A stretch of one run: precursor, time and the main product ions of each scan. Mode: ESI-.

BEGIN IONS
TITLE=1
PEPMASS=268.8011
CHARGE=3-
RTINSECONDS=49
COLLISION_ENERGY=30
92.927 100
94.924 53
150.886 29
152.883 36
161.925 10
161.932 10
183.868 10
210.842 14
214.848 11
214.858 44
247.260 10
302.604 13
524.399 10
554.845 11
END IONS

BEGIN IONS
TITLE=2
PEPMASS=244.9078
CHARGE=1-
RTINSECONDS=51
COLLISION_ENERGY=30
65.095 4
106.042 4
106.880 4
116.928 10
160.841 7
180.989 19
209.100 6
244.908 100
END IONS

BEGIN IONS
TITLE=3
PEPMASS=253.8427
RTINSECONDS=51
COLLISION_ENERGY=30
217.850 100
END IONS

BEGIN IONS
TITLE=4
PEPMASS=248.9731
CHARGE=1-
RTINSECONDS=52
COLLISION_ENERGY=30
112.985 25
248.973 100
END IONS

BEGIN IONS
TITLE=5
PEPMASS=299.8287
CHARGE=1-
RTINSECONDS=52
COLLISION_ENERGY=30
50.066 30
51.114 26
62.873 30
71.201 34
83.855 29
84.883 30
107.773 31
175.366 37
213.728 100
213.740 61
291.933 34
END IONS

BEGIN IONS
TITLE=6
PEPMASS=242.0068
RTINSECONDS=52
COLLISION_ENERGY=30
61.987 100
65.997 9
86.926 3
95.032 3
170.009 35
174.955 8
184.197 3
198.157 6
213.805 6
213.817 8
END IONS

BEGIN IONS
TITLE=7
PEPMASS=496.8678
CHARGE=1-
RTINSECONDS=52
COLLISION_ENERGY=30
169.197 82
256.927 85
303.800 96
316.383 79
359.012 84
379.892 87
430.127 100
443.485 77
END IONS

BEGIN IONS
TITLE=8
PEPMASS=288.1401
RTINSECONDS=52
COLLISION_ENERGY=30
67.061 6
94.924 8
97.856 6
202.030 7
210.050 18
210.062 100
224.043 16
245.085 30
247.166 7
END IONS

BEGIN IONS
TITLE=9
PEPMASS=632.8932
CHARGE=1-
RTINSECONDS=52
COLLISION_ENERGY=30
100.933 13
115.920 27
120.918 11
143.008 13
158.946 13
211.981 17
211.990 100
214.767 12
225.851 12
362.789 13
395.446 13
427.322 12
471.368 13
540.157 13
END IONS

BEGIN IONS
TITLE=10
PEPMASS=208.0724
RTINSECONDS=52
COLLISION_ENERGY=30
50.340 5
56.761 5
73.158 5
73.677 5
73.771 6
82.502 5
103.713 6
117.265 5
161.928 6
166.061 100
187.347 5
192.713 6
END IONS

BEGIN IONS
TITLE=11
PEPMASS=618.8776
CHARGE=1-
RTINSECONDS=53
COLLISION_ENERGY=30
100.932 8
108.931 8
115.920 13
146.163 7
161.931 9
210.080 11
210.089 24
210.101 100
376.198 7
389.088 7
426.205 8
434.258 8
462.690 7
514.676 8
END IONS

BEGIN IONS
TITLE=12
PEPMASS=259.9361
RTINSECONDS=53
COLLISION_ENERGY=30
52.081 5
57.971 5
116.904 6
144.921 6
202.914 5
210.062 49
210.075 49
210.083 10
212.817 5
254.118 6
257.027 7
259.936 100
END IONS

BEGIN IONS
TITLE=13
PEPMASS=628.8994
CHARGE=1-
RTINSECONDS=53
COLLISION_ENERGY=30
130.900 77
180.200 76
202.989 83
204.207 87
249.953 100
357.902 88
448.028 80
619.097 92
END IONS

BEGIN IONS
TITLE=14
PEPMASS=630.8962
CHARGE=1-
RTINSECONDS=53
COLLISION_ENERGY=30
158.975 100
184.073 71
342.783 69
433.297 63
450.251 68
515.859 80
609.237 84
END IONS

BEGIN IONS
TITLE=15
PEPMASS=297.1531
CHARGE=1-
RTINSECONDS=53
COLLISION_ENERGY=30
59.962 3
75.067 3
92.927 12
102.956 10
177.781 3
196.887 4
221.177 3
297.153 100
END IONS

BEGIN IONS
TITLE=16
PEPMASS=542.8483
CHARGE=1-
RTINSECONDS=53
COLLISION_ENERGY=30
233.027 98
305.281 91
394.802 97
427.668 100
END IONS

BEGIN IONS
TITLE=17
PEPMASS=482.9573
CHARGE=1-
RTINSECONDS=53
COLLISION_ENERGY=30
50.293 20
50.419 22
52.457 19
58.663 18
60.975 20
130.271 18
161.931 23
203.362 23
214.412 100
302.592 24
428.037 22
END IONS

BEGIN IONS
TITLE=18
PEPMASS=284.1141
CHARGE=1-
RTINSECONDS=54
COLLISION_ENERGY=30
50.066 11
53.955 10
58.001 10
77.035 9
128.006 10
139.819 11
153.055 17
192.923 10
284.114 100
END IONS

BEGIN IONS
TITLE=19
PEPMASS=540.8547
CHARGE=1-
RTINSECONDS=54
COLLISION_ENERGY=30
50.408 42
61.649 34
83.832 39
95.214 35
107.812 37
124.379 36
134.582 44
146.205 44
194.555 35
214.407 100
214.419 69
302.597 79
323.953 46
461.372 39
END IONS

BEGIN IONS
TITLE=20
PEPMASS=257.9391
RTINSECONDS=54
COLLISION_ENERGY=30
51.021 2
145.941 3
156.178 2
177.129 2
206.081 2
240.748 2
257.939 100
END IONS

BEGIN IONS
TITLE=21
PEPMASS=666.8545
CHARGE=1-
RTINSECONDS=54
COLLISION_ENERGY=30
61.957 20
64.027 21
91.860 16
96.895 16
100.933 62
115.920 100
158.975 53
199.975 19
248.743 18
279.273 16
458.387 19
599.842 18
652.468 23
END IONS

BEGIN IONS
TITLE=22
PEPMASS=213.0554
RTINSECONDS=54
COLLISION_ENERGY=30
100.933 5
145.086 5
166.993 6
168.989 18
169.123 6
180.859 8
197.991 5
203.772 5
208.267 5
213.055 100
END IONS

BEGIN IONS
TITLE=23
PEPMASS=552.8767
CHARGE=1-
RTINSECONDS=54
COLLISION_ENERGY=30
52.039 91
76.017 82
95.938 88
99.894 81
124.109 89
161.929 96
173.053 84
414.080 100
416.176 100
429.899 97
END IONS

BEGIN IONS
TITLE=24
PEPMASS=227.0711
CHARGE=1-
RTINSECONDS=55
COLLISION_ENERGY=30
72.001 4
93.033 13
100.933 6
115.920 12
121.029 12
124.939 5
130.983 22
139.112 6
158.978 34
183.004 31
183.103 5
183.138 6
227.071 100
END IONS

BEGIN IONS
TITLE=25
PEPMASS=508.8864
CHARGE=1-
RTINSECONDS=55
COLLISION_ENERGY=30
70.094 72
174.885 100
202.898 79
265.863 95
281.344 85
450.342 79
END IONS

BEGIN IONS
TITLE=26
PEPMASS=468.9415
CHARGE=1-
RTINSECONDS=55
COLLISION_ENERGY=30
86.082 79
149.129 100
335.118 74
348.185 99
406.154 93
441.472 77
END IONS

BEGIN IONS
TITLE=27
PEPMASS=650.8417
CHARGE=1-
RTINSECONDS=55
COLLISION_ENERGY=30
100.933 16
115.920 19
158.975 11
206.761 7
210.143 15
210.152 100
295.911 6
301.829 7
442.420 6
464.768 6
466.503 7
486.190 7
486.788 7
644.917 6
END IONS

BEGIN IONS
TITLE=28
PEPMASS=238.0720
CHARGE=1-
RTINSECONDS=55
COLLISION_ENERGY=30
102.956 28
104.125 7
109.019 8
194.082 44
233.947 7
238.072 100
END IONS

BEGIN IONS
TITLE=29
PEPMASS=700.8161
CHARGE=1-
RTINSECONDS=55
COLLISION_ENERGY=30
100.933 64
115.920 100
120.979 32
149.047 37
154.083 41
158.975 55
162.165 36
278.759 44
297.122 40
319.785 38
329.320 38
381.869 42
697.943 46
END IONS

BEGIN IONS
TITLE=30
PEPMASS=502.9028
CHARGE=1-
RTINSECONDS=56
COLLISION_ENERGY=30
68.980 7
144.157 7
210.100 100
210.112 29
318.738 8
451.338 8
END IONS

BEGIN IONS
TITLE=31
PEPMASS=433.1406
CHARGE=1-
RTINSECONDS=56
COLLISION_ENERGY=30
51.998 10
60.005 9
74.885 11
91.921 10
92.927 14
120.118 11
137.070 9
209.020 63
212.071 71
212.083 19
212.087 13
311.068 18
393.087 11
433.140 100
END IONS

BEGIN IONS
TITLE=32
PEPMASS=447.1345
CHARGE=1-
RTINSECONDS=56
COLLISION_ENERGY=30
134.081 4
182.001 4
190.102 4
190.774 3
210.170 7
210.180 50
210.193 17
216.903 4
447.134 100
END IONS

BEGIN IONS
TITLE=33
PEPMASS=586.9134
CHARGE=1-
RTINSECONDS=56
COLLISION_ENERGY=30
100.933 22
115.920 20
129.134 15
166.005 16
179.874 16
212.885 100
289.118 14
291.106 14
493.146 17
515.137 18
END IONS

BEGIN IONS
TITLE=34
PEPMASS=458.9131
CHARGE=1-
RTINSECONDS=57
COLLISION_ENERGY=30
53.981 11
75.077 12
133.038 11
153.199 12
211.993 100
235.097 11
237.184 13
332.155 11
405.106 11
406.280 12
END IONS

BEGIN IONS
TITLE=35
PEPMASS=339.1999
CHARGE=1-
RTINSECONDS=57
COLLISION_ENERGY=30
52.037 6
100.933 23
115.920 33
145.847 5
158.975 19
339.200 100
END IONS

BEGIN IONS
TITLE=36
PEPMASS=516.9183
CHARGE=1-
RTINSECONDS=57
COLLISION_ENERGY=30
120.963 51
161.932 51
181.122 61
199.076 100
204.107 55
209.830 59
290.787 62
317.118 73
449.808 63
END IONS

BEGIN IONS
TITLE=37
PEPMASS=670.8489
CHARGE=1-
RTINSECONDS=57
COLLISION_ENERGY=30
77.883 93
115.920 90
121.040 100
136.098 73
152.119 68
314.056 88
329.747 76
352.018 87
363.659 81
511.160 97
606.957 86
651.793 89
END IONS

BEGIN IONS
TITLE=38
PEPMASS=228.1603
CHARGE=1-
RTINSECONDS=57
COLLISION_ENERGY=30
52.038 6
65.982 7
67.040 6
92.927 10
93.034 14
96.095 7
108.037 6
112.984 13
121.028 8
122.032 7
182.987 7
210.205 100
211.133 21
228.160 74
END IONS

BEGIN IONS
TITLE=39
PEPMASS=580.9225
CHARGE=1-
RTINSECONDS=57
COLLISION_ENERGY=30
60.949 64
115.920 100
216.158 77
285.840 62
296.899 68
386.116 62
509.003 81
END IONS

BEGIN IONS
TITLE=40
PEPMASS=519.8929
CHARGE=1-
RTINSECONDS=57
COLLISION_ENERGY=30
61.987 100
75.933 30
123.166 23
178.222 26
279.846 35
322.959 27
403.260 27
471.010 29
489.986 35
492.899 29
500.356 26
END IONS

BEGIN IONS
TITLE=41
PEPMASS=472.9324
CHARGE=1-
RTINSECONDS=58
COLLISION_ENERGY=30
92.949 88
112.125 100
114.913 84
212.822 77
401.315 92
END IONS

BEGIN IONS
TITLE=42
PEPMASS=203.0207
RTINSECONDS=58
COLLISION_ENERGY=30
52.080 9
99.925 45
100.933 19
114.948 18
115.920 17
116.928 16
158.938 11
160.892 17
161.010 100
192.858 8
END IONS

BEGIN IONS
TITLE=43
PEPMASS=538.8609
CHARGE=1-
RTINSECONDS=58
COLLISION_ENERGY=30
125.089 76
161.961 100
203.863 78
423.389 86
END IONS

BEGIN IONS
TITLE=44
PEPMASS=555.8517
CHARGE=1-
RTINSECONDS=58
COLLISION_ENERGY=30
70.905 82
150.001 80
210.269 100
259.250 85
END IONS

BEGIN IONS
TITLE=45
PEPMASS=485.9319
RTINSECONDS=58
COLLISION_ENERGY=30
61.987 100
68.994 41
98.123 42
137.948 51
156.989 48
161.947 53
348.349 45
END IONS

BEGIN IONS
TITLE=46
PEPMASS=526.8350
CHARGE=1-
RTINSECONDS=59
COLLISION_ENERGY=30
66.025 25
70.950 24
82.118 28
115.078 24
214.787 52
214.799 100
321.252 28
425.847 27
END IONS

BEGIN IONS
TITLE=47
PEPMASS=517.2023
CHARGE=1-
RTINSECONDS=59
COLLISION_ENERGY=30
71.908 45
141.009 59
154.065 48
161.943 51
199.076 99
216.954 45
305.118 81
317.119 100
379.875 53
388.884 48
411.160 56
423.159 72
457.926 58
489.028 46
END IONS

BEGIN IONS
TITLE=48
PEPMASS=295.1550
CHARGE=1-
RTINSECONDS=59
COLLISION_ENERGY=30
81.975 45
95.979 46
125.860 44
194.094 54
207.175 51
230.986 49
251.165 100
289.100 45
295.154 63
END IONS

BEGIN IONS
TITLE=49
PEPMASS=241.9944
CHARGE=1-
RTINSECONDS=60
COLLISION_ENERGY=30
61.987 90
68.051 7
76.061 6
170.009 22
174.955 8
181.159 49
196.901 14
198.158 8
200.231 7
211.782 16
211.794 35
224.165 11
225.149 100
241.994 22
END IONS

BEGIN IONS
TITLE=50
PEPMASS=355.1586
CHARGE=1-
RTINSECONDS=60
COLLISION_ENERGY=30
61.952 18
70.946 19
82.933 19
88.888 18
99.925 35
100.932 20
115.920 30
116.928 85
154.919 17
256.759 28
291.348 21
323.771 22
353.016 19
355.158 100
END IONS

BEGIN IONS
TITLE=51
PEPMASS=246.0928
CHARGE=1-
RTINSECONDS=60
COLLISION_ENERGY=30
78.894 67
99.925 100
139.095 65
END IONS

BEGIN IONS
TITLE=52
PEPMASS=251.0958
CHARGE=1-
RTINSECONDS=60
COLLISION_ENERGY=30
86.958 12
101.997 11
102.129 11
117.062 12
120.959 36
219.102 13
251.096 100
END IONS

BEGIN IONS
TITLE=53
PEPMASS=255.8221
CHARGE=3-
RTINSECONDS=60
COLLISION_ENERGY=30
64.776 6
74.105 6
86.791 6
151.480 6
175.775 6
213.342 20
213.355 20
219.845 100
234.124 6
255.822 6
285.783 6
301.204 6
302.594 9
538.311 6
END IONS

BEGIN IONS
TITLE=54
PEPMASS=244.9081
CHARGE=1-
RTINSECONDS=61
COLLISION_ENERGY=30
63.987 6
129.055 11
180.989 56
225.014 11
244.908 100
END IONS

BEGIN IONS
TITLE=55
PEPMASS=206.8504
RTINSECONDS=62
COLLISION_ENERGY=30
127.869 5
174.860 100
206.850 5
END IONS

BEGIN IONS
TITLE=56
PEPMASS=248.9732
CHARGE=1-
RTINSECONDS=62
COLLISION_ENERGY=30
112.985 2
248.973 100
END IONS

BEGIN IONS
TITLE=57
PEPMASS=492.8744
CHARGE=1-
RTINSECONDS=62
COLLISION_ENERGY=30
51.967 83
54.980 72
63.037 75
64.045 72
119.034 91
192.067 84
211.111 81
256.799 84
333.109 97
406.092 84
456.491 100
458.698 91
END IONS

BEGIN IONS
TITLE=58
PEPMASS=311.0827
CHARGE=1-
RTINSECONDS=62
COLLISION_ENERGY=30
50.075 2
61.928 2
74.961 2
174.955 3
311.082 100
END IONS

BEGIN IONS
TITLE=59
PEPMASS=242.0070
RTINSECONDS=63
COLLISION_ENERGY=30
61.987 63
64.967 5
161.992 8
170.008 10
175.831 5
181.159 37
196.900 26
223.866 5
225.149 100
233.941 5
END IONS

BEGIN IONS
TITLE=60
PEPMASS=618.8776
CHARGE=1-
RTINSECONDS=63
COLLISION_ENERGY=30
56.051 77
59.944 100
60.985 82
158.975 97
201.810 78
234.740 83
407.083 95
458.459 90
492.160 91
508.362 93
END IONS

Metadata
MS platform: Thermo Q Exactive HF-X Orbitrap
Study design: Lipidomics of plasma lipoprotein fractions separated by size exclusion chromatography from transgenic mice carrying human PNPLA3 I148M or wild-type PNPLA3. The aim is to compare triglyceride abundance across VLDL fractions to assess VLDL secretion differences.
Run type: pooled QC
Method: reversed phase C30, polarity switching
Sample: chromatography: Reversed phase; Thermo Accucore C30 (150 x 2.1 mm, 2.6 µm); sample source: Plasma VLDL Fraction; sec fraction: QC Pool
Project: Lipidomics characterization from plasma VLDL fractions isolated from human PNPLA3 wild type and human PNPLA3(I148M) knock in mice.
